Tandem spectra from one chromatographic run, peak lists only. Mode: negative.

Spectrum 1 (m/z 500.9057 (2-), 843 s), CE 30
large [50-100%]: 210.6251
medium [10-50%]: 210.6376; 210.6464; 228.3474; 302.5905; 302.6106; 424.9599; 556.6537; 860.3483; 881.1918

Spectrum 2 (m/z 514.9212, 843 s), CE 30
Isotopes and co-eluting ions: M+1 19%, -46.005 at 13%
large [50-100%]: 61.9543; 73.0043; 179.9258; 198.1343; 233.9276; 279.0117; 413.2678

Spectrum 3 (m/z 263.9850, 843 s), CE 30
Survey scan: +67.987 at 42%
large [50-100%]: 128.0092; 210.2473
medium [10-50%]: 210.2370
small [0-10%]: 78.9234; 85.8777; 215.0478

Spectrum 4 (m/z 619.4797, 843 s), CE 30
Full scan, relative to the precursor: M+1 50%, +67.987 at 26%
large [50-100%]: 61.9872; 184.2109; 186.8098; 218.9302; 390.1273

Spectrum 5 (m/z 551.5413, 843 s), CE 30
large [50-100%]: 59.0127; 551.5428
medium [10-50%]: 62.9775; 91.0208; 162.1737; 244.0461; 324.2405; 365.8490; 505.6927; 527.1746

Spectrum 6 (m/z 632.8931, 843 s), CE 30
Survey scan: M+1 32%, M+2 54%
large [50-100%]: 210.2234
medium [10-50%]: 210.2135
small [0-10%]: 94.9872; 115.9196; 139.8164; 162.1762; 168.8397; 304.7546; 353.6613; 494.4352

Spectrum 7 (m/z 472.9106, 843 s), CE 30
large [50-100%]: 142.1079; 195.0427; 364.9475

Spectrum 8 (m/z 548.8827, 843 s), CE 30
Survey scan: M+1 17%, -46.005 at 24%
large [50-100%]: 79.0042; 85.9931; 209.2640; 301.9717; 410.1013; 411.6784; 448.1350; 470.6630; 501.7997

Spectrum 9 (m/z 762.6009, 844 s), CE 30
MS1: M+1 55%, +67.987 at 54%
large [50-100%]: 61.9873
small [0-10%]: 55.9960; 116.9015; 121.8437; 213.8170; 411.4291; 547.9563; 561.1007; 721.5886

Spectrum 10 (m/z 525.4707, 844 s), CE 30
large [50-100%]: 210.7942; 509.4385
medium [10-50%]: 91.0209; 210.8066; 525.4717
small [0-10%]: 210.8176; 332.1446; 381.2992; 399.1978; 488.7855

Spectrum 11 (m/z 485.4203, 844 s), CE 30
large [50-100%]: 485.4198
medium [10-50%]: 89.0836; 93.0166; 162.1692; 163.8536; 165.2006; 198.1750; 223.0034; 374.3564; 431.4787

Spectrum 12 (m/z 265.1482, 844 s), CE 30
large [50-100%]: 265.1480
medium [10-50%]: 96.9590
small [0-10%]: 138.9469; 162.1818; 166.1376; 175.8473; 177.9972; 202.1087

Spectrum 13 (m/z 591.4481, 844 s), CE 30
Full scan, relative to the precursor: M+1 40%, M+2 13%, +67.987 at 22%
large [50-100%]: 61.9874; 101.0328; 122.8668; 369.3689

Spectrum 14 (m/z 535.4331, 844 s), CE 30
large [50-100%]: 103.9878; 162.1714; 467.4455
medium [10-50%]: 166.9040; 174.2197; 187.0797; 201.1270; 238.0575; 289.1608; 332.0735

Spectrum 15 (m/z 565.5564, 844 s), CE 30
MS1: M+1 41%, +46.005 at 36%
large [50-100%]: 59.0127; 565.5577
medium [10-50%]: 60.9213; 158.9645; 184.8507; 255.2067; 258.7682; 374.1030; 374.2454; 535.5454

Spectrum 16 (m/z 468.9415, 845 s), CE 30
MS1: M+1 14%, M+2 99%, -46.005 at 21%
large [50-100%]: 210.8700
medium [10-50%]: 59.0128; 210.8821; 210.8890; 210.9914; 273.0548; 284.3334; 287.2688; 343.2869; 424.4233

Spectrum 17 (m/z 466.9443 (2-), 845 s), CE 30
large [50-100%]: 210.3351; 423.4210; 437.4366
medium [10-50%]: 87.0439; 210.3483; 302.6034
small [0-10%]: 89.5376; 152.2649; 193.8679; 890.8142

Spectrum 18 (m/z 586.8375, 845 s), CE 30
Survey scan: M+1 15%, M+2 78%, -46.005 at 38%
large [50-100%]: 67.9391; 103.9183; 115.9197; 192.9987; 252.7309; 258.2839; 349.0085; 542.9927

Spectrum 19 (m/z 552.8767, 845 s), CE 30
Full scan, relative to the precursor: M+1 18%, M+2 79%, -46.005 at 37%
large [50-100%]: 212.7673; 212.7806
medium [10-50%]: 59.0128; 91.0212; 200.7778; 308.7571; 370.4097; 412.8161; 418.8776; 537.4712

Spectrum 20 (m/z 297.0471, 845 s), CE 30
large [50-100%]: 297.0469
medium [10-50%]: 264.9847; 281.0158
small [0-10%]: 131.9819; 149.0089; 167.1709; 232.9241; 258.1429

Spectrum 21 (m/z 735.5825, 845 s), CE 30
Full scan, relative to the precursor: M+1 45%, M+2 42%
large [50-100%]: 95.0889; 170.0377; 173.1328; 600.8687

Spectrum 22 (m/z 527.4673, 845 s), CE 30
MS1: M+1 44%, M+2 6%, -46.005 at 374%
large [50-100%]: 527.4666
medium [10-50%]: 93.0166; 213.0943; 507.4618
small [0-10%]: 88.9276; 126.0205; 210.9677; 213.0848

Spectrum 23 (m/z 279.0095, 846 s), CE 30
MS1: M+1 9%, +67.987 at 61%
large [50-100%]: 128.0092
medium [10-50%]: 232.9241
small [0-10%]: 51.9981; 58.0512; 77.0638; 115.9197; 162.1802; 246.9632

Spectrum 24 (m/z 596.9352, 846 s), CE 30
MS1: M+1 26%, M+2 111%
large [50-100%]: 100.8673; 135.1620; 137.9000; 181.0930; 189.8073; 273.7607; 303.1038; 451.4577; 550.6820; 583.4423

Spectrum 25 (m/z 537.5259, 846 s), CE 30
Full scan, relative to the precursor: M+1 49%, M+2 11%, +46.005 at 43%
large [50-100%]: 59.0127; 210.7555
medium [10-50%]: 61.9873; 503.8508; 507.5129; 537.5250
small [0-10%]: 209.8464; 230.9088; 239.9476; 370.2261

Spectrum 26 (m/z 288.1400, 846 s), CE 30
large [50-100%]: 245.0849
medium [10-50%]: 91.9086; 100.9324; 114.0897; 116.0478; 212.1837; 230.0972; 256.8515

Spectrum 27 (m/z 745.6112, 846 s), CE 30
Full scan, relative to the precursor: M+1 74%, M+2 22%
large [50-100%]: 61.9872; 102.8948; 183.1668; 211.1182; 314.8041; 327.1839; 495.7714; 503.6761; 604.2264; 653.9947

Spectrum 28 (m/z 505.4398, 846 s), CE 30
large [50-100%]: 210.8637; 210.8766
medium [10-50%]: 72.0510; 78.9352; 171.9377; 177.9135; 267.8028; 268.3076; 321.8764

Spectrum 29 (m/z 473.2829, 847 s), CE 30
large [50-100%]: 473.2825
small [0-10%]: 66.8819; 93.1276; 155.8163; 266.8972; 276.8851; 305.3785; 321.9572; 406.9854

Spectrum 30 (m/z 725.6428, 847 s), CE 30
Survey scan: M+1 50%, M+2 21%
large [50-100%]: 90.8638; 106.0828; 109.1368; 127.9826; 253.7766; 253.8005; 260.2713; 262.8754; 344.2553

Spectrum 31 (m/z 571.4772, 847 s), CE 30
large [50-100%]: 53.9470; 136.1648; 196.0095; 247.0483; 260.8527; 269.7858; 393.9484; 425.3240; 515.4279

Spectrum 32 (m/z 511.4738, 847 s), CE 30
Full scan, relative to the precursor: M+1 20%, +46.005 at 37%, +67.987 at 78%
large [50-100%]: 511.4717
medium [10-50%]: 51.0520; 59.0127; 85.9879; 110.0593; 312.7590; 377.1996; 495.4232; 503.0073

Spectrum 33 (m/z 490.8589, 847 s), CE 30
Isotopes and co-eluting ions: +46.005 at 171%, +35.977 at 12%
large [50-100%]: 81.9020; 87.1236; 109.0696; 209.0525; 211.1965; 246.2667; 252.1002; 267.7278; 280.8904; 409.8784

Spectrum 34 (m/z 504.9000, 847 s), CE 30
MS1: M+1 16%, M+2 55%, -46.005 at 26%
large [50-100%]: 62.8921; 92.0556; 163.0506; 284.9909; 314.7734; 324.6856; 368.9554; 386.3065; 472.6934; 480.5007

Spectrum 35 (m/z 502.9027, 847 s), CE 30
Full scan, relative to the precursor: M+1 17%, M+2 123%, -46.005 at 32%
large [50-100%]: 211.1868
medium [10-50%]: 66.9304; 109.0753; 111.8526; 174.8167; 205.1915; 211.1991; 363.9147; 453.8160; 476.1053

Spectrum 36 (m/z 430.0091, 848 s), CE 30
large [50-100%]: 128.0092
medium [10-50%]: 416.7669
small [0-10%]: 50.0179; 56.0840; 74.8853; 197.9227

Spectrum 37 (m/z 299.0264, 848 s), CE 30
large [50-100%]: 282.9952; 299.0267
medium [10-50%]: 54.9084; 68.0084; 103.0299; 261.9221; 291.8130

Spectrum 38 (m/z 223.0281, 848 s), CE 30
large [50-100%]: 223.0280
small [0-10%]: 149.9610; 162.8926; 210.6186

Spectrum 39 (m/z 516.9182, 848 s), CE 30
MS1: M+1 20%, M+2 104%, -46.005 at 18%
large [50-100%]: 54.0057; 56.0629; 177.0526; 475.3217; 510.9250

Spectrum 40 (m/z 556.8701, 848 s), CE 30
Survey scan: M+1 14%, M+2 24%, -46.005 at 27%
large [50-100%]: 55.0427; 64.0926; 97.1167; 184.0067; 324.0851; 345.9099; 468.7018; 485.5528; 496.2422

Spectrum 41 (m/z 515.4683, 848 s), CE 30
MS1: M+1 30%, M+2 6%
large [50-100%]: 212.8326
medium [10-50%]: 84.9380; 122.1623; 167.0513; 176.9368; 212.8229; 212.8451; 286.0000; 315.6937; 389.4143

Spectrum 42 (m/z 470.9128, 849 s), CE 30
large [50-100%]: 52.9089; 58.9435; 88.1143; 93.0168; 164.0249; 210.8902; 216.7543; 379.3598; 433.0380

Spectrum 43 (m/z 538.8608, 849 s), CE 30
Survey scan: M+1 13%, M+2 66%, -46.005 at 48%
large [50-100%]: 59.0129; 202.0466
medium [10-50%]: 57.0568; 73.0318; 91.0210; 99.0854; 232.1319; 268.9168; 361.9098; 532.1754

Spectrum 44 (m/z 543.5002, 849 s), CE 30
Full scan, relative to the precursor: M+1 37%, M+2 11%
large [50-100%]: 210.9886; 211.0017
medium [10-50%]: 57.0758; 73.0183; 103.0384; 112.0834; 138.9996; 170.9138; 384.8680

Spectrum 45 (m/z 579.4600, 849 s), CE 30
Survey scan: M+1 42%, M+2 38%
large [50-100%]: 56.0133; 59.0127; 90.9418; 91.0209; 98.9921; 157.8779; 319.1210; 359.9488; 434.0405; 576.5585

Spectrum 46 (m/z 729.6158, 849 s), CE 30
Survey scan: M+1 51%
large [50-100%]: 66.8874; 120.8997; 151.9905; 165.0584; 384.9271; 401.2975

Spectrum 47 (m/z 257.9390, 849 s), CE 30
large [50-100%]: 257.9389
medium [10-50%]: 128.0092
small [0-10%]: 95.0781; 171.9558; 179.8502; 217.8838; 222.9091; 222.9221

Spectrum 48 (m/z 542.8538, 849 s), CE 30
large [50-100%]: 242.2036; 289.7872; 378.4026; 392.0380; 430.2473

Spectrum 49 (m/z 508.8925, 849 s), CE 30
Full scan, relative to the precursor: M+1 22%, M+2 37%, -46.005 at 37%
large [50-100%]: 59.0127
medium [10-50%]: 104.0946; 137.8379; 174.9554; 274.7905; 315.1196; 355.8285; 449.9695; 457.3027; 479.4841

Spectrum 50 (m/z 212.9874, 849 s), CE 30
large [50-100%]: 128.0092
medium [10-50%]: 118.9231; 168.9887
small [0-10%]: 84.8851; 112.9845; 165.0060; 166.9929

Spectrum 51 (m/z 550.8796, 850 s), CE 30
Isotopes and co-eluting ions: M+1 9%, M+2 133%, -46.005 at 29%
large [50-100%]: 148.9764; 297.1265; 342.7325; 390.3033; 442.2846

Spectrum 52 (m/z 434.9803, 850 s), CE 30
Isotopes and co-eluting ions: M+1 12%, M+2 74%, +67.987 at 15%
large [50-100%]: 210.8163; 210.8291
medium [10-50%]: 75.0933; 144.1293; 184.0583; 249.2571; 356.2338; 408.6971

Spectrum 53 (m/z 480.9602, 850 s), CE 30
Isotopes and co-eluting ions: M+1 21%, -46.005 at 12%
large [50-100%]: 59.0127
medium [10-50%]: 451.4522
small [0-10%]: 63.9353; 77.9514; 102.9936; 269.2178; 344.8763; 409.3111; 437.4381

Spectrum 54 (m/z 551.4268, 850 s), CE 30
large [50-100%]: 59.0127; 244.9800
medium [10-50%]: 56.0755; 64.0918; 90.8838; 136.0589; 485.0058

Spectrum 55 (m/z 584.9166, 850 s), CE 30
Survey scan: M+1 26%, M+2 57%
large [50-100%]: 100.9325; 115.9197; 158.9745; 167.0393; 276.8608; 336.2816; 338.9989; 424.4619; 520.2655; 575.5886

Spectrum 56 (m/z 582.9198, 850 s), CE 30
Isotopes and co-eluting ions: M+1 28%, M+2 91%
large [50-100%]: 68.0468; 100.9323; 115.9196; 157.1648; 202.8283; 318.1980; 350.9456; 414.0642; 504.0716; 520.5820

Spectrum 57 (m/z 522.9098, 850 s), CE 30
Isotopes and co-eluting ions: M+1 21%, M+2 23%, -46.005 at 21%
large [50-100%]: 210.3812; 210.3939
medium [10-50%]: 59.0127; 69.4247; 74.3309; 110.4603; 207.5409; 210.4026; 302.6044; 479.4759

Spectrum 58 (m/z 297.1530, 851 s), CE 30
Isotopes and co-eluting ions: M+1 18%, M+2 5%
large [50-100%]: 297.1529
small [0-10%]: 59.0600; 67.9895; 70.0204; 149.0088; 232.9236; 243.9143; 257.1852; 264.9854; 281.0153

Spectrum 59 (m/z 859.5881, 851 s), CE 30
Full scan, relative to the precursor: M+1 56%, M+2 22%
large [50-100%]: 100.9326; 115.9197; 158.9745
medium [10-50%]: 77.0313; 435.7778; 564.9420
small [0-10%]: 312.0485; 371.7950; 380.0938; 652.5865

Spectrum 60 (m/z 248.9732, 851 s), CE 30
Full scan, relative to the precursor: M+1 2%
large [50-100%]: 248.9730
small [0-10%]: 112.9845

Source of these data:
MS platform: Thermo Q Exactive HF-X Orbitrap
Preparation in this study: Plasma fractionated by FPLC (Superose 6); lipids extracted with MTBE/methanol/water with SPLASH internal standard; reversed-phase C30 LC-MS, Q Exactive HF-X, polarity switching, 200-1400 m/z.
Method: reversed phase C30, polarity switching
Run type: pooled QC
This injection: sec fraction: QC Pool; chromatography: Reversed phase; Thermo Accucore C30 (150 x 2.1 mm, 2.6 µm); sample source: Plasma VLDL Fraction
Dataset: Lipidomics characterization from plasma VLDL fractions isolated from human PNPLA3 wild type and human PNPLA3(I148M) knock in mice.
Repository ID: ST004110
